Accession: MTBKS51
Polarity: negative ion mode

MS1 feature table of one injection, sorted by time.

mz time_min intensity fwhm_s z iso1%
134.897 13.15 1.6e1 14 - -
815.497 13.15 1.4e1 3 - -
309.178 13.16 1.9e1 11 - -
114.940 13.17 1.7e1 5 - -
176.865 13.17 1.1e1 4 - -
190.929 13.17 7.1e0 4 - -
831.499 13.17 1.7e1 6 - -
169.877 13.17 7.2e0 5 - -
1059.465 13.17 3.0e0 4 - -
311.177 13.18 4.6e1 6 - -
114.936 13.19 2.3e1 16 - -
101.935 13.19 1.5e1 3 - -
172.869 13.21 1.5e1 5 - -
103.924 13.21 6.4e0 8 - -
681.453 13.23 2.2e1 7 - -
206.977 13.23 1.5e1 6 - -
173.880 13.23 9.1e0 4 - -
102.935 13.23 1.7e1 4 - -
201.857 13.23 9.1e0 4 - -
264.174 13.23 5.1e0 6 - -
685.482 13.24 4.2e1 17 - -
178.980 13.24 8.1e0 4 - -
118.994 13.25 8.8e0 6 - -
129.935 13.25 8.1e0 4 - -
816.503 13.25 8.1e0 5 - -
104.928 13.26 6.1e0 4 - -
178.986 13.27 1.2e1 6 - -
457.801 13.27 1.0e1 5 - -
176.860 13.27 7.1e0 3 - -
144.926 13.28 3.2e1 14 - -
518.969 13.28 1.4e1 4 - -
206.974 13.28 1.5e1 3 - -
274.793 13.28 6.8e0 5 - -
311.174 13.29 4.3e1 5 - -
682.459 13.30 1.4e1 5 - -
171.937 13.30 9.1e0 4 - -
708.485 13.31 7.9e0 3 - -
486.286 13.33 3.2e1 7 - -
102.953 13.33 1.9e1 3 - -
200.858 13.33 1.4e1 7 - -
